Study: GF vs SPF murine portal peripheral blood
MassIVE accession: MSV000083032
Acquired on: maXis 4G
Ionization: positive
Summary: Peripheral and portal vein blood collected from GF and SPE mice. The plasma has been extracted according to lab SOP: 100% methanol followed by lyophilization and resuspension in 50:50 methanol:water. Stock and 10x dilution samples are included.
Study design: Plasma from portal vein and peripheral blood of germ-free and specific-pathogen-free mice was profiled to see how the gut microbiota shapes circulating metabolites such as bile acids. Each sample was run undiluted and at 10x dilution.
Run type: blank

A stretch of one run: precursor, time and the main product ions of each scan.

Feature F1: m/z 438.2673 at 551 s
ions = [(127.9780, 14), (128.9633, 17), (139.1419, 14), (149.9838, 12), (199.1247, 16), (242.8812, 12), (252.9683, 12), (281.8800, 12), (307.1233, 15), (309.1302, 21), (329.1828, 18), (365.2126, 15), (378.9323, 13), (395.2997, 12), (399.1988, 15), (408.2581, 42), (410.2691, 91), (411.2740, 14), (414.1812, 34), (418.2115, 23), (436.2224, 13), (438.2674, 100)]

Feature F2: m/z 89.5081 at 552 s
ions = [(78.0002, 16), (82.9975, 2), (86.0078, 4), (87.0055, 100), (88.0052, 2)]

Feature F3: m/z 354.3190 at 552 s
ions = [(75.0270, 38), (85.0497, 21), (95.0888, 23), (99.0634, 22), (113.0809, 23), (113.9668, 19), (135.0856, 14), (147.0828, 15), (156.9940, 17), (216.8311, 22), (218.9968, 14), (267.8658, 15), (313.2925, 27), (331.2116, 15), (331.3033, 100), (332.3044, 26), (333.3010, 16), (338.3361, 29), (339.3466, 16), (349.3199, 17), (352.2120, 16), (354.3193, 81)]

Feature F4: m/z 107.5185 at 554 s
ions = [(77.0022, 60), (77.9992, 9), (80.9407, 5), (82.9803, 7), (86.0077, 49), (87.0047, 67), (89.9611, 9), (90.8996, 8), (95.0135, 100), (96.0103, 54), (97.0101, 11), (97.9526, 8), (99.0118, 9), (99.9504, 8), (100.9442, 8), (102.0218, 9), (105.9350, 6)]

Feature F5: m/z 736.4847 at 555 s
ions = [(87.0453, 5), (89.0580, 6), (121.0619, 3), (131.0710, 4), (133.0826, 2), (140.0432, 2), (163.0810, 3), (165.0907, 6), (177.1416, 3), (205.1067, 3), (233.1953, 11), (277.2157, 13), (278.2224, 3), (328.8382, 3), (370.1764, 3), (413.2036, 3), (419.1305, 3), (654.9011, 3), (668.5983, 3), (692.4830, 3), (733.4609, 3), (736.4849, 100)]

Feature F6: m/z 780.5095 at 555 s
ions = [(117.0909, 12), (123.0875, 13), (129.0640, 13), (162.0371, 15), (213.0194, 12), (218.1279, 14), (233.1890, 20), (241.0877, 13), (265.3290, 12), (311.3041, 13), (354.7739, 13), (394.2995, 17), (417.2015, 12), (441.1491, 14), (512.7621, 15), (537.1069, 14), (595.5673, 12), (655.2357, 13), (693.9822, 39), (725.6547, 12), (741.0024, 13), (780.5128, 100)]

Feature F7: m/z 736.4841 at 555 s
ions = [(89.0607, 8), (115.9607, 4), (117.0576, 4), (149.0965, 4), (153.0517, 4), (161.0773, 3), (177.1203, 5), (184.0746, 5), (190.8728, 3), (233.1884, 11), (255.1515, 4), (277.2209, 6), (278.2197, 7), (368.8061, 4), (393.2954, 5), (402.2559, 4), (403.2073, 4), (437.2505, 3), (607.3592, 3), (649.8024, 3), (695.2876, 4), (736.4837, 100)]

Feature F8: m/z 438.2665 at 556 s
ions = [(89.9650, 8), (124.0841, 10), (127.9806, 10), (203.0587, 8), (253.0332, 8), (258.8833, 9), (280.1317, 14), (307.1158, 11), (324.1260, 9), (355.1918, 14), (360.9276, 14), (370.1986, 9), (378.2060, 9), (382.1913, 11), (399.2003, 8), (408.2658, 26), (410.2720, 100), (411.2704, 12), (412.2801, 9), (414.1697, 16), (416.1873, 18), (438.2684, 65)]

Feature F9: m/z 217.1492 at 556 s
ions = [(113.9661, 12), (119.0564, 12), (126.0441, 10), (133.9273, 100), (134.9279, 16), (150.0049, 11), (151.9402, 25), (154.9893, 22), (158.0694, 11), (168.0990, 10), (168.9441, 10), (174.9551, 39), (177.0151, 12), (177.9487, 13), (181.1142, 11), (184.9577, 11), (192.9666, 14), (194.9750, 11), (197.0328, 12), (200.9827, 11), (202.9700, 13), (212.8627, 12)]

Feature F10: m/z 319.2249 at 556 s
ions = [(111.0796, 10), (149.0136, 17), (159.9756, 17), (172.9902, 15), (180.8441, 17), (187.0036, 10), (187.0856, 12), (192.8451, 12), (208.8470, 15), (232.8627, 18), (236.8366, 30), (254.8413, 22), (272.8556, 65), (274.8505, 26), (279.0619, 10), (283.0887, 11), (286.0729, 10), (292.0750, 13), (296.8506, 12), (317.1268, 10), (317.2281, 10), (319.2266, 100)]

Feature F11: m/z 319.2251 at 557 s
ions = [(119.0841, 7), (151.9700, 6), (153.0880, 9), (167.1428, 6), (172.9888, 12), (177.1252, 9), (192.8524, 8), (198.8545, 10), (200.8501, 12), (214.0603, 8), (226.8466, 9), (226.8936, 8), (236.8353, 37), (254.8463, 21), (272.8571, 39), (273.8614, 11), (277.8558, 10), (283.2854, 6), (297.8649, 6), (315.8802, 6), (317.1606, 6), (319.2242, 100)]

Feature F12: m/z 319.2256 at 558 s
ions = [(97.1030, 7), (159.9714, 22), (163.0775, 15), (169.9901, 13), (176.9964, 7), (177.1296, 11), (179.8819, 8), (192.8437, 10), (205.0099, 9), (218.8651, 8), (226.8494, 9), (236.8369, 13), (244.8609, 13), (246.8587, 8), (254.0219, 7), (254.8453, 17), (256.8397, 13), (272.8574, 52), (274.8522, 17), (275.0675, 9), (295.8655, 25), (319.2250, 100)]

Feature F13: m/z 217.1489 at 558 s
ions = [(108.9585, 15), (114.9877, 16), (125.9660, 18), (130.9240, 15), (131.9727, 33), (133.9291, 100), (134.9288, 27), (136.0883, 18), (148.9353, 16), (150.9596, 17), (151.9376, 57), (166.9462, 19), (174.9538, 45), (176.9464, 20), (176.9778, 16), (184.9614, 19), (194.0971, 25), (195.0217, 28), (195.9651, 26), (203.1086, 18), (212.9814, 22), (215.1210, 19)]

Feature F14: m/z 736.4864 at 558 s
ions = [(87.0453, 26), (133.0858, 23), (153.1251, 17), (204.0775, 20), (217.1294, 27), (244.9653, 19), (246.1315, 17), (262.8938, 19), (277.2161, 36), (282.2922, 25), (312.8858, 18), (367.2589, 22), (393.2937, 18), (416.8408, 20), (457.8997, 18), (461.2263, 19), (462.8701, 18), (517.8239, 18), (572.7958, 18), (653.9867, 17), (723.9479, 18), (736.4812, 100)]

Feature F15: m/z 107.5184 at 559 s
ions = [(77.0023, 26), (77.9983, 12), (80.9414, 5), (81.9998, 12), (86.0074, 100), (87.0061, 75), (88.0043, 10), (88.9320, 11), (90.9045, 14), (90.9515, 7), (93.0225, 54), (94.9879, 11), (95.0139, 43), (95.9664, 7), (96.0141, 26), (97.9534, 16), (97.9698, 8), (102.0258, 11), (104.0174, 18)]

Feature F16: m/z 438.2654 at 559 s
ions = [(89.0541, 11), (140.9620, 14), (172.9902, 11), (201.1084, 12), (209.0904, 15), (249.1312, 14), (262.1209, 11), (271.9002, 11), (288.0672, 12), (307.1209, 15), (348.1986, 13), (355.1970, 17), (365.1995, 15), (393.2697, 11), (399.1918, 13), (410.2694, 100), (411.2705, 16), (414.1712, 39), (416.1895, 12), (418.2086, 25), (435.2129, 14), (438.2661, 53)]

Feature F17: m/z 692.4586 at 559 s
ions = [(123.0067, 12), (133.0876, 31), (142.0916, 11), (156.9871, 16), (177.1167, 12), (211.0341, 11), (211.1356, 11), (233.1845, 18), (277.2213, 12), (319.2228, 30), (337.1880, 14), (348.8088, 14), (385.2302, 13), (393.3049, 11), (399.2549, 13), (410.2888, 13), (419.8451, 11), (603.1137, 13), (629.4001, 12), (637.0620, 11), (653.5118, 11), (692.4569, 100)]

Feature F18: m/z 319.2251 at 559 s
ions = [(141.9622, 13), (149.1314, 7), (153.1699, 9), (163.0747, 13), (179.0017, 16), (180.8471, 8), (192.8455, 7), (198.8499, 15), (208.8362, 9), (225.0182, 10), (226.8491, 11), (238.8313, 10), (254.8425, 22), (256.8435, 12), (268.2115, 8), (272.8537, 48), (274.8494, 15), (277.0767, 8), (279.0169, 8), (295.8641, 18), (295.8903, 8), (319.2241, 100)]

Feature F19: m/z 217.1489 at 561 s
ions = [(83.0850, 11), (92.9016, 16), (95.0869, 15), (101.9621, 13), (108.9619, 10), (111.9664, 10), (133.9292, 100), (138.0607, 15), (147.9661, 9), (151.9394, 41), (154.9897, 15), (165.9897, 12), (175.9623, 10), (176.9404, 10), (184.9576, 16), (193.9598, 15), (194.1019, 14), (202.0147, 10), (202.9666, 13), (206.1386, 17), (207.9720, 13), (210.9811, 15)]

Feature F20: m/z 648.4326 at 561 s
ions = [(89.0616, 12), (109.1016, 7), (121.0655, 8), (137.0545, 7), (160.0468, 8), (233.1032, 7), (233.1930, 13), (236.0086, 8), (238.9631, 8), (277.2167, 16), (292.9573, 7), (325.0851, 7), (376.9590, 7), (386.2293, 8), (393.2990, 14), (523.7193, 8), (540.1545, 7), (541.1700, 8), (603.3766, 8), (631.3948, 9), (646.5009, 7), (648.4330, 100)]

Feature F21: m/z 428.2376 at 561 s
ions = [(83.0863, 19), (89.0617, 12), (138.9826, 12), (142.9924, 12), (144.0166, 19), (161.0955, 13), (172.9895, 17), (211.0690, 14), (232.8872, 12), (252.8986, 11), (267.1235, 12), (271.1537, 18), (274.8598, 12), (317.9434, 12), (335.1635, 14), (350.9699, 13), (360.9117, 12), (373.1593, 14), (384.7625, 11), (385.7306, 14), (400.8128, 13), (428.2374, 100)]

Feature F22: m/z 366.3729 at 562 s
ions = [(97.1030, 36), (117.9473, 15), (149.1347, 21), (151.1017, 18), (156.0167, 17), (162.0962, 15), (195.2286, 15), (197.8681, 16), (203.0048, 17), (221.0005, 19), (260.8958, 15), (297.1024, 15), (301.1635, 21), (305.8419, 17), (331.3186, 16), (332.3410, 20), (341.1729, 18), (342.1865, 20), (343.8459, 15), (345.0603, 16), (349.3528, 21), (366.3721, 100)]

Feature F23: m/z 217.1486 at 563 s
ions = [(83.0878, 11), (108.9613, 15), (113.9653, 28), (123.0478, 9), (128.9692, 11), (130.9680, 11), (131.0038, 16), (133.9277, 100), (142.0003, 10), (142.9435, 11), (145.0703, 9), (151.9379, 45), (154.9907, 15), (162.9734, 10), (169.9580, 12), (174.9537, 14), (177.0138, 11), (192.9678, 10), (194.9776, 14), (201.1136, 11), (206.1355, 17), (214.1472, 11)]

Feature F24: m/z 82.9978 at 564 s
ions = [(75.4983, 100)]

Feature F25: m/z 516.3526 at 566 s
ions = [(121.0665, 23), (151.1484, 11), (177.9744, 9), (209.1189, 12), (210.1326, 8), (227.0131, 8), (252.8418, 9), (277.2180, 14), (288.9634, 9), (356.9142, 8), (359.2130, 12), (369.9137, 8), (371.1866, 11), (397.0312, 9), (413.2266, 13), (415.2174, 10), (428.2465, 12), (435.9252, 8), (447.1103, 8), (455.2636, 10), (513.4029, 9), (516.3495, 100)]

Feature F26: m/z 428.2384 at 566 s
ions = [(133.1024, 7), (143.0750, 8), (147.0677, 8), (163.1469, 12), (165.0522, 9), (166.9463, 9), (192.9646, 10), (192.9803, 12), (248.8290, 9), (278.0241, 7), (298.7325, 7), (304.9358, 8), (346.9106, 9), (357.2173, 14), (387.7187, 8), (392.9999, 7), (393.2585, 9), (400.4281, 9), (411.7927, 8), (413.2190, 12), (413.7793, 8), (428.2400, 100)]

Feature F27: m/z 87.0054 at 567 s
ions = [(77.0019, 35), (84.0183, 55), (87.0054, 100)]

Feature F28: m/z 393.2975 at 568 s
ions = [(124.9388, 2), (172.9913, 4), (177.0523, 3), (182.0079, 2), (192.9642, 3), (242.9597, 2), (293.8423, 2), (305.1161, 3), (307.1329, 4), (311.1590, 2), (327.1641, 6), (329.1787, 13), (332.1846, 2), (347.1907, 12), (348.1914, 2), (349.1908, 3), (352.1894, 3), (365.1992, 6), (369.1730, 3), (370.2031, 3), (374.9101, 2), (393.2969, 100)]

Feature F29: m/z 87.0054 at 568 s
ions = [(78.0005, 11), (78.0176, 18), (84.0197, 25), (84.9971, 15), (87.0057, 100)]

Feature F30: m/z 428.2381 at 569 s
ions = [(79.0578, 14), (112.9582, 15), (137.0886, 17), (147.0660, 16), (149.0455, 16), (150.9802, 23), (165.0916, 20), (168.0610, 12), (169.0915, 14), (180.0014, 13), (184.0113, 12), (245.0296, 14), (255.0316, 12), (271.1605, 23), (294.0958, 14), (389.2153, 20), (394.2412, 12), (403.0060, 12), (410.2690, 18), (425.3862, 12), (426.2421, 23), (428.2360, 100)]
